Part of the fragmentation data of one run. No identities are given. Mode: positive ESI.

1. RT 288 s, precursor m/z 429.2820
84.0789:9 123.0561:9 124.0714:9 133.0995:9 147.1174:9 167.0251:9 175.0142:11 215.1052:9 271.2130:13 275.1639:10 286.2490:9 288.8859:10 290.2140:8 321.1740:14 327.1858:9 374.1432:11 387.2370:12 413.2857:13 413.3135:15 415.2969:12 427.3485:9 429.2804:100

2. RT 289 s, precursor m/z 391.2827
105.0679:17 121.1011:10 145.1002:9 159.1176:37 161.0995:8 161.1318:14 171.1884:7 199.1516:9 205.1205:7 250.0912:8 255.2110:14 261.1824:7 313.0009:8 319.2466:12 337.2456:14 355.2637:51 356.2685:20 373.2699:100 374.2745:39 389.2143:7 389.2442:11 391.2813:67

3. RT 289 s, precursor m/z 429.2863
80.9474:8 135.1155:8 155.0105:7 163.1447:7 173.1366:10 203.0321:10 235.2106:8 241.2006:11 254.1918:8 255.0706:7 255.2131:11 333.1392:8 344.0272:8 344.9305:8 355.2548:9 360.0799:8 367.3201:12 378.0005:7 406.8642:7 413.3036:42 427.2986:7 429.2831:100

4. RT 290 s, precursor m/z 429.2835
91.0557:7 131.0780:9 172.0253:11 205.1513:9 214.1620:10 215.1831:8 228.1958:8 239.1847:12 246.9234:8 285.2348:10 311.1908:8 365.7261:8 368.2207:8 369.1041:8 374.0317:10 380.1408:8 400.1644:9 413.2508:8 413.3052:18 421.7321:8 427.2771:8 429.2842:100

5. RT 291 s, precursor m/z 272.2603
81.0650:9 95.0859:8 97.0976:9 102.0905:8 106.0789:9 107.0890:9 109.0649:11 137.0022:8 156.0910:8 174.0149:10 191.1398:8 197.0867:8 217.0765:9 224.2401:21 225.2275:8 230.1389:16 231.1407:11 249.1413:9 253.1427:12 254.2502:100 255.2650:16 262.1554:9

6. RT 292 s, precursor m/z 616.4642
117.0909:32 164.9539:32 175.1357:57 243.9382:54 245.9378:62 246.9219:35 248.9187:48 274.9323:41 287.9534:49 289.9423:48 290.9238:41 292.9297:31 309.9533:42 349.9639:31 351.9583:35 393.9716:69 413.9796:57 477.9845:46 540.0051:100 558.0200:61 599.4359:69 616.4572:64

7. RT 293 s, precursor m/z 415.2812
97.0636:7 109.1054:8 115.0802:9 147.1137:11 169.1045:13 184.1210:9 187.1044:8 197.1451:9 209.1315:9 215.1819:10 241.0003:8 251.1795:7 263.1951:7 313.1890:8 320.1231:8 357.2826:16 364.3072:9 381.3228:12 399.3325:9 406.1653:8 413.2663:100 415.2781:71

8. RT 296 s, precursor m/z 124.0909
82.0755:4 108.0444:3 112.9826:7 124.0878:100

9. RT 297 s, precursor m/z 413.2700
109.1029:4 133.0849:4 159.1204:6 175.1584:6 247.1426:5 271.2241:4 319.2423:4 331.2178:4 337.1062:4 357.2753:6 357.7177:5 357.9305:4 365.0592:5 365.1501:4 374.1885:4 381.3238:6 393.3206:4 394.2304:5 399.3328:10 411.1783:6 411.2671:5 413.2671:100

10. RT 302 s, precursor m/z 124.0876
109.9629:6 124.0879:100

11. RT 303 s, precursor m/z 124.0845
79.0551:4 80.9926:6 124.0874:100

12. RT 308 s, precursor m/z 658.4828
87.0425:8 99.0818:12 101.0973:13 117.0919:60 175.1343:100 215.0222:8 222.8866:10 223.0967:10 233.1792:51 251.8419:11 291.2164:21 315.0648:9 349.2206:9 349.2621:11 367.2748:10 392.0945:9 449.2530:9 504.7334:8 533.1823:8 573.3304:10 609.0045:9 658.4851:15

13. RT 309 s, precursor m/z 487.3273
84.0827:7 104.0726:7 124.1090:6 139.0759:6 156.0795:6 162.1039:8 168.0761:34 209.1201:8 353.2226:8 359.1537:7 359.2147:6 408.1158:7 431.2566:8 443.5363:8 445.2570:7 449.2530:7 449.3430:6 484.3791:8 484.7248:6 485.7643:7 485.8099:7 487.3301:100

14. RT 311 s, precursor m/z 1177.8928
357.2819:100 358.2850:28 375.2920:11 785.5975:34 786.6009:18 787.6053:4

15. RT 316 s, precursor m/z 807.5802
357.2791:7 413.2698:12 415.2857:100 416.2878:26 433.2952:15 434.2980:5 608.4269:9 608.9288:4 807.5797:14

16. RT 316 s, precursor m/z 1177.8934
339.2724:9 357.2812:100 358.2854:30 375.2920:13 376.2950:4 785.5995:56 786.6010:32 787.6036:13

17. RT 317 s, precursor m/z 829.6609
135.1186:9 201.1687:8 247.1659:6 249.1817:9 255.2106:6 337.2553:11 355.2651:12 356.2720:6 357.2795:100 358.2839:21 359.2841:7 373.2769:21 375.2985:17 376.2922:6 383.3338:63 384.3376:14 401.3367:28 402.3447:9 437.1949:9 437.2719:7 449.2663:6 793.6336:6

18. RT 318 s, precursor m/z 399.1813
83.0902:13 121.1045:18 128.1117:12 131.0650:9 133.1010:9 147.1180:26 149.1308:17 161.1319:11 173.1365:10 175.1467:17 197.0195:10 229.9294:9 267.2915:13 325.0131:12 330.6686:13 347.1652:16 357.2920:14 360.2534:12 365.3260:11 383.3341:100 384.3367:27 389.1229:13

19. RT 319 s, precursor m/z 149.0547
78.9962:23 84.9609:32 96.0487:21 105.0332:100 114.0259:29 128.0199:16

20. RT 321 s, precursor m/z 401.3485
81.0700:12 117.0728:11 119.0870:21 125.1409:11 127.1122:24 133.1015:14 135.1176:19 149.1286:14 161.1345:25 191.1788:16 255.2083:14 287.2713:16 299.2864:12 365.3236:39 366.3327:12 373.2351:13 383.3368:100 384.3421:33 399.1322:12 399.2708:13 399.3179:32 401.3450:27

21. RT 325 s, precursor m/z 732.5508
117.0904:67 168.0321:17 176.1350:16 208.0401:20 211.1421:15 227.0709:15 233.1766:39 291.2146:16 292.3276:16 293.2119:15 337.1062:29 350.2716:16 373.2192:19 457.1930:16 585.0742:17 590.0178:15 605.3116:16 629.4252:19 636.4494:15 638.0848:19 715.5400:24 732.5607:100

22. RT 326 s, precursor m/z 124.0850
83.0590:4 84.0549:3 84.9593:3 90.9487:4 97.0714:4 113.9632:3 124.0888:100

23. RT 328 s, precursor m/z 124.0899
79.0579:87 83.0606:100

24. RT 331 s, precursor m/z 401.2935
81.0680:7 113.9627:8 118.0009:9 133.9717:9 140.1489:6 172.9540:8 215.1770:8 248.9653:7 256.9466:7 275.2457:6 287.1504:11 347.6971:11 353.9144:7 356.9993:7 359.2518:8 365.2967:7 381.2379:7 382.7498:11 383.3217:10 399.0623:7 399.3048:12 401.2909:100

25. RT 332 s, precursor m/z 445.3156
80.9477:5 99.1143:5 105.0712:6 136.0839:8 165.0546:6 165.0927:13 187.0262:5 196.1229:7 205.1406:9 215.0339:10 233.0429:6 277.0947:6 282.1047:6 282.2838:7 289.2506:5 310.1149:6 326.3091:11 360.9364:6 442.7461:6 443.2347:6 443.2895:6 445.3203:100

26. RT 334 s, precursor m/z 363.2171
84.0818:3 126.0685:5 141.0732:4 149.0246:3 164.0741:3 187.1522:3 217.0676:4 241.2090:3 261.0699:4 272.1986:4 280.9977:3 297.1927:3 298.1751:3 299.7100:3 313.1656:4 335.2201:3 335.3141:4 339.2407:4 341.1574:3 341.3895:3 345.0010:3 363.2152:100

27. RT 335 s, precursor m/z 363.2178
164.0769:7 164.1186:5 231.0046:4 238.0524:5 248.1219:4 252.8857:4 255.9374:4 266.0937:4 266.8994:4 269.1274:4 288.0892:4 296.0461:4 301.2135:4 333.3293:8 334.3354:4 334.6939:4 335.1692:5 341.3047:4 344.2326:4 361.2329:8 361.2650:4 363.2144:100

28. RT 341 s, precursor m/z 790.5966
117.0654:19 117.0916:23 121.1061:26 137.0969:25 153.0060:20 175.1317:37 176.0345:18 221.0511:19 280.1355:18 299.1399:19 300.1412:24 301.1571:23 367.3350:24 391.1527:25 418.1885:20 472.1330:22 688.9863:23 694.3123:32 726.1916:20 773.5541:27 788.4270:24 790.6047:100

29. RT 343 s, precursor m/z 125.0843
81.0163:18 81.0709:15 83.0496:14 84.9586:25 102.9721:9 107.0598:13 125.0846:100

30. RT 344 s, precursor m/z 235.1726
82.9443:5 121.9923:7 125.0313:6 132.9888:4 155.0130:7 175.0359:5 176.0609:5 177.0194:6 179.1084:13 180.1053:16 184.0885:9 207.1738:4 212.9978:5 219.0131:10 235.1701:100

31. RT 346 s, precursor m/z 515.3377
142.0444:9 151.0678:9 173.0985:10 211.0955:7 230.0265:10 239.0300:10 295.0571:9 319.2296:7 328.1454:7 370.3540:8 377.1374:7 436.4367:8 446.3268:10 447.4157:9 450.0948:7 464.0536:7 478.2101:10 479.2119:7 511.2650:8 512.3766:9 513.2941:12 515.3397:100

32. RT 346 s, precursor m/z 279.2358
81.0702:27 83.0845:11 95.0843:20 109.1026:19 121.1035:10 123.0820:11 123.1178:16 137.1326:16 145.1082:8 149.0988:9 159.1132:8 164.0803:7 167.1072:19 173.1359:13 179.1453:7 186.0430:7 205.1604:10 209.1592:17 243.2128:11 261.2216:12 268.1705:7 279.2334:100

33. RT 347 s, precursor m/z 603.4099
97.1016:6 108.0795:6 117.0915:7 134.0599:6 158.1720:7 191.9207:6 202.9878:6 207.0026:7 219.1079:7 291.1190:6 341.3088:63 342.3027:10 343.3054:8 353.6928:7 421.2952:6 429.3242:8 518.0132:8 539.2725:9 557.2844:10 565.3073:9 583.3242:7 603.4126:100

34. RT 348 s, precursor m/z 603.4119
126.0269:9 130.0611:11 165.0914:9 185.0750:11 188.0981:11 214.0705:8 254.8886:11 327.2603:11 337.1051:11 341.2354:10 341.3068:46 342.3116:27 354.1107:10 471.7815:9 477.1801:10 541.3909:9 550.0202:9 566.3386:11 570.5151:9 583.3365:14 590.3258:9 603.4161:100

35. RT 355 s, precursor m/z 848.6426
141.0217:26 149.0972:24 178.8939:27 200.0428:34 237.9631:27 302.0041:23 305.0128:24 324.9903:24 384.1467:26 390.0909:32 430.2879:29 484.7212:37 485.0738:27 489.1783:24 500.2865:24 678.0078:24 679.9015:30 727.0111:27 808.0227:24 829.6563:23 831.5991:27 848.6400:100

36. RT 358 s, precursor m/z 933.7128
243.0928:5 261.1044:5 319.1972:6 337.2077:46 338.2099:9 343.2237:11 355.2182:90 356.2216:21 373.2302:10 635.4589:100 636.4630:43 637.4641:7

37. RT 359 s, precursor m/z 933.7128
261.1061:5 319.1955:4 337.2075:48 338.2132:8 339.1940:4 343.2249:14 355.2176:100 356.2202:21 359.2106:4 373.2303:12 635.4595:84 636.4626:41 637.4712:8

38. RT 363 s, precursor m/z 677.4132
84.0805:8 134.0882:10 226.1156:8 242.2918:13 256.1356:10 292.1767:10 335.6725:9 339.1778:8 362.0963:9 365.1371:13 366.1004:8 446.2119:9 535.1084:9 536.5523:10 537.4835:13 537.5297:11 537.5704:8 538.5192:19 544.8259:10 545.9834:18 631.4040:9 677.4119:100

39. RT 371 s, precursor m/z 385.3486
107.0838:9 131.0856:9 133.1136:10 135.0833:10 145.1045:13 159.0909:11 161.1332:13 187.1451:18 189.1479:10 193.2114:11 215.1809:10 239.1818:15 254.2029:12 255.2147:43 257.2267:10 285.2514:9 286.2657:12 323.9539:10 367.2812:13 367.3362:100 368.3397:23 385.3543:57

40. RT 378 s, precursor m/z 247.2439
79.0552:5 93.0703:16 95.0843:5 96.0888:5 107.0847:8 108.0910:3 109.1005:13 111.1234:3 121.1016:17 122.1042:3 123.1193:9 124.0843:6 135.1137:16 147.1316:3 149.1353:13 151.1529:5 163.1457:8 177.1673:4 185.1291:4 205.2046:8 230.0977:3 247.2434:100

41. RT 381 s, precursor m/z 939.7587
321.2125:9 339.2234:38 340.2278:7 345.2400:30 357.2334:42 358.2377:9 375.2435:17 639.4912:100 640.4944:39 641.4979:9

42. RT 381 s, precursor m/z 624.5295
323.2578:100 324.2611:19 540.0067:5 622.0323:65

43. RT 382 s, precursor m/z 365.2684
95.0870:3 113.0992:2 135.1213:2 154.0181:2 167.0172:2 177.0895:2 200.0612:2 241.2025:2 285.2503:2 286.2674:2 311.2705:2 319.2275:2 323.2579:2 327.0701:2 341.1956:3 345.2305:3 346.3302:2 349.2826:3 350.3475:3 363.1967:7 363.2582:7 365.2696:100

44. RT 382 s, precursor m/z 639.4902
319.2206:5 321.2090:20 322.2121:7 337.1112:16 338.1110:6 339.2222:100 340.2284:17 341.2299:6 345.2374:5 346.2729:5 357.1758:7 357.2334:90 358.2408:13 362.2316:6 375.2397:26 376.2528:9 639.4884:93

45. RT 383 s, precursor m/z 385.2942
83.0830:7 85.0291:18 91.0555:8 105.0701:10 116.0878:9 117.0540:8 123.1183:14 130.0834:7 148.0580:9 149.0985:9 151.0797:10 159.1160:7 180.0224:7 295.1328:7 299.7597:11 321.0024:8 323.2551:14 339.2227:12 345.2572:12 357.2305:18 383.2444:10 385.2980:100

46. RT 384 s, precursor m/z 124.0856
83.0610:4 115.9668:2 124.0874:100

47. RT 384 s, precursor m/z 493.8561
86.0974:31 99.0810:27 104.1097:100 117.0897:47 125.0010:34 157.0978:31 172.0762:28 175.1311:28 184.0700:80 192.0238:31 202.0662:31 209.1230:48 244.1720:55 269.1364:30 291.2194:54 320.1657:45 321.2122:33 349.1964:29 353.3145:48 430.3627:28 478.3280:46 491.3908:29

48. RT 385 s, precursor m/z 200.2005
81.0721:70 83.0862:74 85.1028:93 135.0550:85 143.9225:100 155.9571:63 157.0879:93 167.0534:67 175.9798:67 177.9432:100 177.9900:74 178.1171:74 185.9865:74

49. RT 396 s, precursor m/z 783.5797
158.9224:13 184.0719:32 197.1295:7 228.1473:7 339.2729:8 355.2659:100 356.2721:16 357.2794:31 373.2741:23 427.1286:9 456.3098:9 467.3526:15 471.1707:9 512.2911:7 529.3177:9 633.0235:9 637.4558:11 711.5488:10 729.5544:20 747.5573:9 765.5701:12 781.5082:9

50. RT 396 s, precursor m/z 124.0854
102.0150:2 124.0878:100

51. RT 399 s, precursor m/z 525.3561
104.1068:21 117.0948:38 148.0105:9 152.0080:16 157.1073:15 168.0278:15 168.9788:9 173.0228:17 183.0625:13 184.0757:45 186.1227:21 265.2621:12 313.9538:10 328.1530:16 341.3062:69 353.3071:15 357.2699:16 377.2622:11 414.1528:9 421.2628:14 471.3522:13 525.3531:100

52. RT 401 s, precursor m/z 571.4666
89.0596:73 90.0631:15 133.0846:66 134.0903:20 139.0680:15 165.1622:14 188.0445:17 215.1838:14 263.2426:15 313.2725:25 314.2618:24 338.1156:14 354.0585:15 371.2292:100 372.2356:15 399.2466:18 416.2030:15 515.3517:15 529.2472:17 532.2363:15 532.3787:17 553.4281:17

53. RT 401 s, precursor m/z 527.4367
89.0603:39 113.1423:16 133.0847:53 134.0876:16 140.0866:17 173.0202:17 184.0697:48 327.2012:100 337.2099:17 341.3092:40 342.3026:16 343.3104:19 353.3137:17 354.2994:21 419.0327:18 471.2170:25 509.4034:37 524.3889:40 525.2823:25 525.3644:99 525.8632:38 527.4421:25

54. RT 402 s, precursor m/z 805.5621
175.1486:3 184.0759:7 185.0715:3 246.1765:4 356.2760:6 358.2843:6 397.2757:17 398.2795:4 431.2795:19 432.2876:9 453.2155:5 495.2664:4 526.1822:4 667.3495:5 730.5467:4 731.5004:3 766.5706:6 766.8195:4 780.8681:3 784.5661:4 785.6004:3 805.5612:100

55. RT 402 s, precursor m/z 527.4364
89.0596:22 90.0638:16 133.0869:58 142.0197:13 173.0228:15 177.1148:43 184.0727:36 322.8218:14 327.2039:75 328.2032:24 337.1082:13 341.3109:16 353.2786:10 353.3065:13 356.3086:14 422.2901:16 509.4053:29 510.4059:24 524.3618:11 524.8444:13 525.3502:100 527.4394:13

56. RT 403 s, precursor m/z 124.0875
83.0630:3 124.0882:100

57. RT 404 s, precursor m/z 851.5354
87.0449:6 185.9934:6 215.0767:6 226.9496:9 242.1119:8 327.2277:5 341.3140:6 342.9721:5 377.2671:29 378.2633:10 439.2541:5 451.2075:7 453.1823:8 498.2737:11 504.3040:6 676.1567:6 805.5254:9 806.5396:10 809.9976:6 847.5758:12 848.5767:16 851.5347:100

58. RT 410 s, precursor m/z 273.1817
93.0677:4 149.1323:4 185.0784:4 189.0875:5 193.1122:5 212.0916:3 212.2105:4 213.2216:5 219.0651:3 230.1367:7 230.2233:4 231.1420:12 244.8846:5 271.3165:5 273.1826:100

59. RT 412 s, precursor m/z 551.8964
87.0458:20 95.0484:16 117.0920:100 184.0749:41 186.1285:28 215.1443:47 233.1764:67 244.1720:34 273.1917:17 302.2092:19 322.2516:17 371.1071:18 390.2523:16 398.8977:26 430.2501:18 451.2540:20 465.8434:17 488.7896:16 543.3897:34 543.5961:21 543.8771:17 550.2284:18

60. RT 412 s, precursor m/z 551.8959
99.0768:35 104.1032:37 117.0946:63 142.9443:30 143.1304:48 161.1341:37 175.1336:100 184.0770:35 185.9891:33 198.9755:29 226.9898:38 231.7350:31 244.1674:30 283.2451:33 319.2275:38 499.3281:42 503.3108:31 517.3329:43 533.2419:29 549.3369:38 549.5023:37 550.1700:39

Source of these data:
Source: Homo sapiens
Mass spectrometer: impact
Material: feces
Time: day 6
Clinical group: healthy
Method: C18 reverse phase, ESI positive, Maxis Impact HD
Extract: ethanol-water (9:1)
Study: Malawi Legume Study
